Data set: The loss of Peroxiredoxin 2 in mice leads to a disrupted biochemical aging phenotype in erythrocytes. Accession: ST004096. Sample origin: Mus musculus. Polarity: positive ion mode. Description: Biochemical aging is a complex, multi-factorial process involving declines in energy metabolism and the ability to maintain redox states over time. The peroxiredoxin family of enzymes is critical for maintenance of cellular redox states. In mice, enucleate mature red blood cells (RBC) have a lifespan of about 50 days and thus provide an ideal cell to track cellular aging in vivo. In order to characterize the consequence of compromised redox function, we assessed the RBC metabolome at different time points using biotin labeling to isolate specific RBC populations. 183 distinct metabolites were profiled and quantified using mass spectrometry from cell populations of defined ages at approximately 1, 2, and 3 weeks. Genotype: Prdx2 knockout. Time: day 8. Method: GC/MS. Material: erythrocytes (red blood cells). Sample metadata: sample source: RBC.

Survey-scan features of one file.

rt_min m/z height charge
6.20 293.6 4.7e5 -
6.20 65.1 4.5e5 -
6.20 177.1 4.5e5 -
6.20 116.1 4.5e5 -
6.20 221.2 4.4e5 -
6.20 282.1 4.2e5 -
6.20 266.9 4.0e5 -
6.20 281.2 4.0e5 -
6.20 57.1 3.7e5 -
6.20 58.1 3.7e5 -
6.20 167.0 3.5e5 1
6.20 102.1 3.2e5 -
6.20 70.1 3.1e5 -
6.20 104.1 2.9e5 -
6.20 118.1 2.8e5 -
6.20 253.1 2.8e5 -
6.20 55.1 2.7e5 -
6.20 89.9 2.7e5 -
6.20 91.1 3.5e6 -
6.20 92.1 2.5e6 1
6.20 162.1 8.0e5 -
6.20 312.6 8.0e5 -
6.20 71.1 7.0e5 -
6.20 224.2 4.6e5 -
6.20 146.2 4.4e5 -
6.20 145.1 3.1e5 -
6.20 78.1 2.9e5 -
6.20 204.2 2.9e5 -
6.22 127.0 3.5e5 -
6.23 70.1 4.4e5 -
6.33 146.6 2.6e5 -
6.41 72.4 3.6e5 -
6.42 73.0 1.7e6 1
6.44 142.1 8.0e5 1
6.46 224.2 2.8e5 1
6.46 112.1 8.0e5 1
6.46 56.1 3.8e5 -
6.46 98.2 2.8e5 -
6.54 282.2 2.8e5 1
6.62 206.8 3.4e5 -
6.76 73.0 3.2e6 1
6.76 207.1 1.9e6 1
6.76 295.2 2.8e5 -
6.76 72.1 3.4e5 -
6.91 204.2 1.7e6 1
6.91 218.2 1.0e6 1
6.91 100.1 3.0e5 -
6.91 188.1 2.7e5 1
6.92 73.0 2.4e6 1
6.92 147.1 8.1e5 -
6.92 256.0 3.3e5 -
6.92 241.1 1.6e6 1
6.92 256.2 4.4e5 1
6.92 255.1 2.6e5 -
7.04 72.1 3.2e5 -
7.04 216.3 2.9e5 -
7.04 75.1 2.6e5 -
7.10 112.2 7.3e5 1
7.10 77.1 3.3e5 -
7.11 73.1 9.3e5 -
7.12 218.2 2.9e5 -
7.12 72.2 2.7e5 -
7.12 86.1 3.0e5 1
7.42 126.1 9.3e5 1
7.84 91.1 3.6e6 -
7.84 92.1 3.1e6 1
7.84 190.3 6.7e5 -
7.84 57.1 5.9e5 -
7.84 77.0 3.6e5 -
7.84 65.1 3.5e5 -
7.84 105.1 2.8e5 -
7.84 189.8 2.8e5 -
7.84 73.1 1.9e6 1
7.84 281.1 9.7e5 1
7.84 147.1 7.9e5 1
7.89 73.0 8.9e5 -
8.08 196.1 6.7e6 1
8.08 73.0 2.9e6 1
8.08 147.1 7.7e5 1
8.08 72.3 7.2e5 -
8.08 77.1 4.1e5 -
8.08 270.2 2.9e5 -
8.09 195.2 4.9e5 -
8.13 232.1 5.2e5 1
8.15 155.3 3.0e5 -
8.16 73.0 2.3e6 1
8.16 147.1 7.7e5 -
8.16 230.1 3.5e5 1
8.16 156.1 2.5e6 1
8.77 72.7 2.8e5 -
8.80 142.2 6.0e5 -
8.80 70.1 3.4e5 1
8.83 246.3 6.2e5 1
8.83 75.0 2.8e5 -
8.84 73.1 9.6e5 -
8.84 147.1 5.5e5 1
9.09 451.2 3.2e5 1
9.10 73.1 4.5e5 -
9.30 92.1 2.5e6 1
9.30 218.2 5.8e5 1
9.30 90.0 2.9e5 -
9.31 91.1 2.4e6 -
9.36 72.2 4.3e5 -
9.36 276.4 3.1e5 -
9.36 261.2 2.9e5 -
9.36 73.0 4.2e6 1
9.36 277.2 3.1e6 1
9.36 292.3 1.2e6 1
9.36 57.1 6.3e5 1
9.36 221.2 5.2e5 1
9.36 276.1 2.8e5 -
9.36 147.1 3.7e5 -
9.57 73.1 3.9e6 1
9.57 147.1 1.8e6 1
9.57 227.1 1.7e6 1
9.57 203.2 1.4e6 1
9.57 216.2 4.6e5 1
9.57 317.2 4.3e5 -
9.57 156.1 4.2e5 1
9.57 128.2 4.0e5 -
9.57 146.3 2.7e5 -
9.58 72.4 5.1e5 -
9.58 126.0 3.7e5 1
9.58 155.1 3.1e5 -
9.58 211.2 2.7e5 -
9.58 188.2 2.6e5 -
9.72 142.9 3.3e5 -
9.73 117.0 1.1e7 1
9.73 271.2 1.1e7 1
9.73 75.0 1.0e7 1
9.73 132.1 2.9e6 -
9.73 145.1 2.6e6 1
9.73 74.1 2.3e6 -
9.73 131.1 1.9e6 -
9.73 116.0 1.5e6 -
9.73 69.1 1.1e6 -
9.73 130.1 1.1e6 -
9.73 71.9 9.7e5 -
9.73 270.2 8.6e5 -
9.73 57.1 7.7e5 -
9.73 71.1 6.1e5 -
9.73 201.2 5.6e5 1
9.73 133.1 5.5e5 -
9.73 67.1 5.3e5 -
9.73 227.2 5.2e5 1
9.73 268.9 3.8e5 -
9.73 98.1 3.7e5 -
9.73 143.2 3.7e5 -
9.73 95.1 3.7e5 -
9.73 83.1 3.3e5 -
9.73 243.2 3.1e5 -
9.73 58.1 2.9e5 -
9.73 68.2 2.8e5 -
9.73 144.0 2.8e5 -
9.73 70.1 2.7e5 -
9.73 286.3 2.6e5 1
9.73 73.0 1.6e7 -
9.73 129.1 4.5e6 -
9.73 55.1 3.3e6 -
9.73 61.1 5.2e5 -
9.73 56.1 4.9e5 -
9.73 81.1 4.7e5 -
9.73 128.1 4.5e5 -
9.73 159.1 3.6e5 1
9.73 115.1 3.4e5 -
9.73 97.1 3.3e5 -
9.73 59.1 2.8e5 -
9.73 54.1 2.8e5 -
9.73 116.3 1.2e6 -
9.75 299.2 5.3e5 1
9.75 357.2 3.1e5 1
9.83 331.1 3.0e5 -
9.84 253.1 9.5e5 1
9.85 156.2 6.0e5 1
9.85 73.1 1.0e6 -
9.85 155.3 5.6e5 -
9.85 75.0 3.5e5 -
10.03 299.1 6.6e5 -
10.03 357.2 5.6e5 1
10.03 211.1 5.0e5 -
10.03 216.2 2.9e5 -
10.04 73.0 1.7e7 1
10.04 218.1 1.4e7 1
10.04 226.1 5.8e6 1
10.04 147.1 3.4e6 1
10.04 217.3 1.1e6 -
10.04 300.1 8.9e5 -
10.04 125.1 5.9e5 -
10.04 301.1 5.1e5 -
10.04 215.8 4.7e5 -
10.04 224.7 4.4e5 -
10.04 101.1 4.0e5 -
10.04 59.1 3.8e5 -
10.04 132.0 3.4e5 -
10.04 302.2 3.3e5 1
10.04 131.1 3.1e5 -
10.04 315.1 2.6e5 1
10.04 228.1 2.0e6 1
10.04 100.1 1.5e6 -
10.04 225.3 1.2e6 -
